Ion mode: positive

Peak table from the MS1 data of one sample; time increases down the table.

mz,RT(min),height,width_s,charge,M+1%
397.166,15.20,6.6e1,8,-,-
243.887,15.20,6.4e1,8,-,-
724.490,15.20,5.6e1,8,-,-
665.403,15.20,4.9e1,6,1,59
605.248,15.20,1.7e2,8,1,52
689.300,15.20,1.2e2,5,-,-
705.430,15.20,1.0e2,3,-,-
707.297,15.20,8.9e1,5,-,-
627.473,15.20,8.3e1,10,-,-
707.471,15.20,8.0e1,8,-,-
989.541,15.20,5.5e1,13,1,64
701.456,15.20,5.5e1,7,-,-
391.285,15.20,4.5e1,8,-,-
691.292,15.21,2.0e2,4,-,-
789.502,15.21,1.4e2,7,1,67
674.298,15.21,8.6e1,3,-,-
572.479,15.21,7.1e1,8,-,-
705.292,15.21,6.9e1,5,-,-
747.460,15.21,5.9e1,8,-,-
1209.522,15.22,1.6e2,6,1,79
786.485,15.22,1.2e2,3,-,-
265.112,15.22,1.1e2,8,2,44
295.122,15.22,1.1e2,8,-,-
701.289,15.22,7.7e1,3,1,67
968.612,15.22,7.4e1,3,1,70
101.508,15.22,6.8e1,26,-,-
721.284,15.22,5.3e1,7,-,-
265.612,15.22,4.5e1,5,-,-
590.488,15.23,1.4e2,9,-,-
690.290,15.23,7.1e1,7,-,-
767.493,15.23,5.8e1,4,-,-
741.478,15.23,5.7e1,7,-,-
704.297,15.23,5.6e1,4,-,-
1177.494,15.23,4.8e1,6,-,-
673.275,15.24,1.8e2,7,-,-
609.460,15.24,1.6e2,7,1,51
272.120,15.24,1.5e2,8,2,33
644.283,15.24,1.2e2,7,-,-
600.426,15.24,1.1e2,5,1,51
672.279,15.24,8.8e1,8,-,-
696.295,15.24,7.8e1,3,-,-
721.268,15.24,5.1e1,4,-,-
793.530,15.24,4.4e1,4,-,-
599.431,15.25,2.2e2,8,1,55
761.492,15.25,1.4e2,6,1,61
789.506,15.25,1.3e2,8,-,-
654.253,15.25,1.2e2,7,-,-
661.288,15.25,1.0e2,10,1,43
598.500,15.25,8.4e1,12,-,-
184.987,15.25,5.2e1,9,-,-
799.452,15.26,1.7e2,8,1,61
633.442,15.26,5.6e1,4,-,-
806.553,15.26,5.5e1,4,-,-
450.273,15.26,5.3e1,12,-,-
507.193,15.26,4.7e1,9,-,-
1182.519,15.26,7.7e1,6,1,54
861.537,15.26,5.1e1,3,1,64
295.628,15.26,4.3e1,5,-,-
596.508,15.27,2.2e2,8,-,-
607.270,15.27,1.9e2,9,-,-
276.271,15.27,1.4e2,8,1,27
596.999,15.27,1.4e2,6,-,-
1181.530,15.27,1.1e2,3,1,85
594.531,15.27,1.0e2,6,-,-
649.206,15.27,8.5e1,5,-,-
674.283,15.27,8.4e1,6,-,-
651.241,15.27,7.9e1,8,-,-
698.284,15.27,6.4e1,10,-,-
592.001,15.27,6.0e1,4,-,-
664.281,15.27,5.3e1,5,-,-
595.834,15.28,1.9e2,7,-,-
595.692,15.28,1.4e2,7,-,-
638.275,15.28,1.1e2,7,-,-
601.437,15.28,5.5e1,4,-,-
615.268,15.29,2.0e2,9,1,45
757.420,15.29,6.8e1,4,-,-
177.056,15.29,5.6e1,47,-,-
775.534,15.29,4.6e1,3,-,-
608.274,15.30,1.7e2,7,-,-
631.244,15.30,1.1e2,8,-,-
790.497,15.30,6.8e1,4,-,-
627.466,15.30,4.9e1,3,-,-
144.984,15.31,6.2e1,33,-,-
632.257,15.31,5.8e1,8,-,-
101.510,15.31,4.4e1,3,-,-
610.282,15.31,1.5e2,8,-,-
709.478,15.31,7.4e1,7,-,-
640.276,15.32,1.7e2,12,-,-
599.203,15.32,5.0e1,4,-,-
598.195,15.32,4.8e1,5,-,-
675.285,15.33,2.2e2,7,1,42
611.288,15.33,2.0e2,4,1,46
598.490,15.33,9.5e1,7,-,-
674.274,15.34,6.3e1,4,-,-
545.417,15.35,5.0e1,10,-,-
709.489,15.36,8.7e1,3,-,-
726.356,15.36,6.2e1,4,-,-
767.502,15.36,5.1e1,3,-,-
660.314,15.36,1.8e2,5,-,-
644.294,15.36,1.2e2,5,-,-
754.491,15.36,6.7e1,5,-,-
679.369,15.36,5.4e1,8,-,-
708.464,15.36,4.9e1,7,-,-
101.508,15.36,4.6e1,16,-,-
637.287,15.37,9.8e1,8,-,-
727.495,15.37,9.7e1,6,-,-
808.542,15.37,5.5e1,6,-,-
665.399,15.37,5.2e1,6,-,-
401.203,15.37,4.5e1,5,-,-
262.256,15.37,4.4e1,6,-,-
739.436,15.37,4.4e1,3,-,-
639.289,15.38,1.2e2,13,-,-
725.357,15.38,1.2e2,4,-,-
719.416,15.38,9.7e1,9,1,47
644.284,15.38,7.9e1,6,-,-
572.476,15.38,6.0e1,3,-,-
697.376,15.38,5.9e1,5,-,-
736.493,15.38,5.6e1,11,-,-
229.144,15.38,5.1e1,18,-,-
391.295,15.38,4.3e1,5,-,-
759.441,15.39,1.3e2,7,1,56
705.434,15.39,1.1e2,12,1,45
815.504,15.39,1.1e2,8,-,-
794.528,15.39,1.0e2,5,-,-
781.516,15.39,9.9e1,8,-,-
708.350,15.39,7.4e1,5,-,-
732.464,15.39,6.6e1,3,-,-
671.290,15.39,6.2e1,7,-,-
823.546,15.39,6.0e1,3,-,-
775.395,15.39,4.3e1,3,-,-
709.363,15.40,1.9e2,6,-,-
741.465,15.40,1.1e2,6,-,-
667.289,15.40,1.0e2,7,1,50
790.504,15.40,8.5e1,8,-,-
730.456,15.40,7.2e1,10,-,-
721.428,15.40,6.8e1,13,-,-
694.298,15.40,6.4e1,12,-,-
831.494,15.40,5.0e1,7,-,-
505.186,15.41,6.6e1,8,-,-
721.412,15.41,6.4e1,5,-,-
663.376,15.41,6.3e1,5,-,-
699.428,15.41,6.3e1,9,-,-
656.294,15.42,5.6e1,6,-,-
765.470,15.42,7.1e1,6,-,-
243.884,15.42,6.1e1,15,-,-
822.547,15.43,1.1e2,9,-,-
843.477,15.43,6.6e1,9,-,-
573.491,15.43,6.5e1,14,1,41
711.362,15.43,6.3e1,5,1,50
596.479,15.43,5.1e1,9,-,-
779.528,15.44,1.0e2,5,-,-
669.290,15.44,7.0e1,3,-,-
757.413,15.44,6.5e1,4,-,-
706.443,15.44,5.6e1,4,-,-
282.278,15.44,5.4e1,4,-,-
778.538,15.45,1.8e2,12,-,-
581.425,15.45,1.5e2,6,-,-
746.458,15.45,5.7e1,2,-,-
391.290,15.45,4.4e1,4,-,-
572.480,15.46,7.6e1,8,-,-
708.472,15.47,6.4e1,4,-,-
228.198,15.47,4.7e1,8,-,-
654.282,15.47,7.0e1,5,-,-
600.435,15.47,6.9e1,7,-,-
643.268,15.47,6.8e1,16,-,-
505.193,15.47,5.1e1,5,1,38
531.397,15.47,4.5e1,3,-,-
687.278,15.47,4.5e1,4,-,-
790.502,15.48,9.6e1,11,-,-
752.495,15.49,6.7e1,19,-,-
607.293,15.49,5.6e1,6,-,-
229.145,15.49,5.3e1,6,-,-
732.469,15.50,6.4e1,4,-,-
845.487,15.50,5.7e1,2,-,-
701.434,15.50,5.5e1,9,-,-
737.470,15.50,4.6e1,4,-,-
589.488,15.51,2.2e2,29,-,-
184.987,15.51,4.3e1,23,-,-
707.458,15.52,1.1e2,13,-,-
743.494,15.52,6.2e1,7,-,-
631.410,15.52,5.2e1,3,-,-
697.395,15.52,5.1e1,5,1,63
663.382,15.53,7.4e1,3,-,-
710.485,15.53,5.2e1,4,-,-
229.140,15.53,5.0e1,5,-,-
756.559,15.53,4.4e1,5,-,-
724.489,15.53,8.0e1,9,1,66
748.470,15.53,6.1e1,16,1,63
686.271,15.53,5.6e1,7,-,-
845.503,15.53,5.3e1,4,-,-
763.480,15.53,4.8e1,4,-,-
787.504,15.54,9.7e1,9,-,-
724.498,15.54,8.8e1,8,-,-
727.512,15.54,7.0e1,5,-,-
505.367,15.54,5.8e1,8,-,-
766.478,15.54,5.4e1,7,-,-
318.210,15.55,5.6e1,5,-,-
688.440,15.55,5.3e1,4,-,-
788.518,15.55,5.2e1,11,-,-
262.255,15.55,5.1e1,16,-,-
595.296,15.55,4.9e1,5,-,-
695.424,15.55,4.6e1,6,-,-
658.426,15.55,4.4e1,9,-,-
776.508,15.55,4.3e1,5,-,-
383.261,15.56,1.9e2,7,1,29
789.495,15.56,1.7e2,19,-,-
435.290,15.56,1.4e2,5,-,-
685.272,15.56,1.2e2,4,-,-
451.288,15.56,1.2e2,8,1,44
496.296,15.56,8.3e1,5,-,-
585.448,15.56,7.1e1,7,-,-
391.284,15.56,5.0e1,15,-,-
574.382,15.57,2.1e2,6,-,-
575.396,15.57,1.3e2,6,-,-
705.431,15.57,8.8e1,7,-,-
663.393,15.57,8.3e1,3,-,-
963.621,15.57,7.2e1,7,-,-
672.428,15.57,7.0e1,13,1,68
467.284,15.57,7.0e1,5,-,-
381.247,15.57,6.8e1,5,-,-
315.193,15.57,6.3e1,5,-,-
675.250,15.57,6.2e1,6,-,-
687.267,15.57,4.6e1,5,-,-
728.511,15.57,4.3e1,4,-,-
181.123,15.58,2.0e2,7,-,-
317.211,15.58,1.9e2,5,-,-
519.379,15.58,1.5e2,5,-,-
649.414,15.58,1.3e2,7,1,53
685.262,15.58,1.2e2,3,-,-
796.595,15.58,9.3e1,4,-,-
631.400,15.58,7.2e1,4,-,-
652.264,15.58,6.7e1,10,-,-
667.416,15.58,6.5e1,5,-,-
951.576,15.58,5.7e1,5,1,63
666.409,15.58,5.3e1,7,-,-
337.275,15.58,2.1e2,20,-,-
316.203,15.58,8.0e1,5,-,-
632.411,15.58,7.6e1,9,-,-
596.485,15.58,6.2e1,5,-,-
399.260,15.58,6.1e1,7,-,-
436.297,15.58,5.2e1,5,-,-
497.299,15.58,5.1e1,5,-,-
749.448,15.58,5.0e1,5,-,-
282.278,15.58,5.0e1,9,-,-
571.474,15.59,1.4e2,38,1,51
616.415,15.59,1.3e2,6,-,-
817.509,15.59,8.0e1,10,-,-
381.242,15.59,6.4e1,11,-,-
791.508,15.59,6.0e1,6,-,-
335.262,15.59,5.7e1,17,-,-
736.486,15.59,4.8e1,16,-,-
788.501,15.59,4.4e1,5,-,-
681.410,15.60,5.2e1,7,-,-
706.441,15.60,4.7e1,11,-,-
406.244,15.60,4.4e1,5,-,-
709.482,15.61,9.3e1,12,-,-
765.455,15.62,8.9e1,18,-,-
384.338,15.63,4.9e1,8,-,-
691.416,15.64,6.9e1,9,-,-
748.443,15.64,5.4e1,5,-,-
640.297,15.64,4.9e1,11,-,-
335.258,15.64,4.8e1,5,-,-
816.520,15.64,1.3e2,15,-,-
383.332,15.64,1.0e2,7,-,-
747.449,15.64,9.7e1,7,-,-
728.485,15.64,8.8e1,5,-,-
721.433,15.64,6.6e1,4,-,-
365.321,15.64,6.1e1,9,-,-
531.404,15.64,6.0e1,10,-,-
807.520,15.64,5.2e1,6,-,-
708.447,15.64,4.9e1,5,-,-
720.451,15.64,4.8e1,9,-,-
818.532,15.64,4.7e1,7,-,-
102.080,15.64,4.7e1,5,-,-
674.441,15.64,4.3e1,11,-,-
445.236,15.65,1.2e2,15,-,-
733.461,15.65,9.2e1,11,-,-
721.445,15.65,5.5e1,7,-,-
433.291,15.65,5.5e1,3,-,-
657.297,15.66,1.2e2,10,1,42
767.471,15.66,1.0e2,14,-,-
732.459,15.66,9.9e1,12,-,-
598.499,15.66,9.4e1,4,-,-
745.440,15.66,7.8e1,11,-,-
803.497,15.66,7.1e1,3,-,-
697.373,15.66,6.8e1,3,-,-
963.608,15.66,5.6e1,14,-,-
589.258,15.66,4.6e1,6,-,-
637.298,15.67,2.0e2,4,1,49
801.526,15.67,1.4e2,4,-,-
741.422,15.67,7.6e1,4,-,-
784.485,15.67,7.0e1,3,-,-
607.296,15.67,6.3e1,6,1,52
656.287,15.67,5.6e1,7,-,-
734.477,15.67,4.9e1,6,-,-
487.220,15.67,4.8e1,4,-,-
589.246,15.67,4.7e1,8,-,-
771.491,15.67,4.4e1,4,-,-
375.290,15.68,1.1e2,6,-,-
599.254,15.68,7.0e1,6,1,45
672.290,15.68,6.7e1,6,-,-
760.524,15.68,5.4e1,3,-,-
701.289,15.68,5.2e1,4,1,73
667.302,15.69,5.0e1,5,-,-
659.296,15.69,4.8e1,7,-,-
673.290,15.69,8.2e1,7,-,-
802.520,15.70,7.7e1,5,-,-
691.280,15.70,7.4e1,5,1,51
529.393,15.70,6.8e1,16,-,-
636.284,15.70,5.7e1,6,-,-
691.423,15.70,5.0e1,4,-,-
672.430,15.70,4.8e1,5,-,-
710.467,15.71,4.9e1,5,-,-
765.476,15.72,7.5e1,8,-,-
409.383,15.72,5.3e1,7,-,-
822.599,15.72,5.2e1,5,-,-
817.528,15.72,5.2e1,7,-,-
637.282,15.73,2.1e2,6,-,-
584.272,15.73,6.1e1,4,-,-
731.466,15.74,2.2e2,31,1,47
809.554,15.74,7.1e1,11,-,-
383.330,15.74,6.6e1,4,-,-
282.280,15.74,4.7e1,18,-,-
144.984,15.74,4.7e1,14,-,-
311.259,15.75,1.9e2,26,-,-
585.276,15.75,1.7e2,6,1,39
601.435,15.75,1.5e2,13,-,-
975.580,15.75,1.1e2,5,1,72
730.470,15.75,9.1e1,18,-,-
617.430,15.75,9.0e1,4,-,-
796.560,15.75,8.8e1,4,-,-
970.612,15.75,7.3e1,4,-,-
631.408,15.75,5.6e1,5,-,-
762.495,15.75,5.2e1,5,-,-
177.055,15.75,4.9e1,9,-,-
806.530,15.75,4.5e1,7,-,-
652.289,15.75,4.3e1,4,-,-
756.532,15.75,5.1e1,3,-,-
243.213,15.75,5.0e1,5,-,-
595.479,15.76,1.7e2,45,1,45
782.553,15.76,1.7e2,10,-,-
613.476,15.76,1.0e2,6,-,-
261.221,15.76,1.0e2,5,-,-
570.506,15.76,1.0e2,4,-,-
727.500,15.76,9.0e1,10,-,-
593.286,15.76,8.7e1,7,1,41
721.449,15.76,8.4e1,10,-,-
651.276,15.76,7.7e1,5,-,-
395.219,15.76,7.1e1,5,-,-
711.390,15.76,5.7e1,4,-,-
643.422,15.76,5.7e1,8,-,-
746.478,15.76,4.8e1,3,-,-
856.522,15.76,4.6e1,4,-,-
659.395,15.76,4.6e1,5,-,-
243.886,15.76,4.5e1,21,-,-
780.532,15.77,1.9e2,10,1,66
729.458,15.77,1.8e2,32,-,-
405.242,15.77,1.7e2,29,1,26
803.480,15.77,1.3e2,9,-,-
748.501,15.77,1.2e2,3,-,-
578.281,15.77,9.1e1,6,-,-
805.498,15.77,7.4e1,5,-,-
572.466,15.77,6.5e1,5,-,-
783.568,15.77,6.3e1,6,-,-
335.269,15.77,5.0e1,7,-,-
334.273,15.77,4.8e1,5,-,-
728.492,15.78,7.4e1,4,-,-
970.621,15.78,6.2e1,5,-,-
632.433,15.78,5.5e1,3,-,-
727.376,15.78,5.2e1,8,-,-
694.397,15.78,4.7e1,5,-,-
446.237,15.78,4.6e1,10,-,-
726.504,15.79,1.6e2,19,-,-
724.498,15.79,1.4e2,14,-,-
598.493,15.79,1.1e2,13,-,-
745.462,15.79,1.1e2,4,-,-
249.184,15.79,6.5e1,6,-,-
802.485,15.79,6.1e1,11,-,-
766.480,15.79,5.1e1,4,-,-
432.257,15.79,5.0e1,6,-,-
707.465,15.80,1.3e2,12,-,-
607.298,15.80,9.3e1,20,1,48
752.502,15.80,5.4e1,11,-,-
445.236,15.80,1.8e2,14,-,-
570.513,15.80,1.1e2,5,-,-
705.446,15.80,7.6e1,9,-,-
740.534,15.80,7.6e1,11,-,-
593.276,15.80,7.4e1,7,-,-
487.233,15.80,5.2e1,10,-,-
697.396,15.80,4.5e1,5,-,-
571.481,15.81,1.6e2,9,-,-
577.285,15.81,1.5e2,6,-,-
709.476,15.81,1.0e2,14,1,52
489.359,15.81,7.1e1,31,-,-
681.411,15.81,6.4e1,15,-,-
629.472,15.81,5.2e1,3,-,-
312.262,15.81,4.5e1,15,-,-
724.488,15.82,1.0e2,5,-,-
643.270,15.82,6.3e1,7,-,-
845.488,15.82,6.0e1,6,-,-
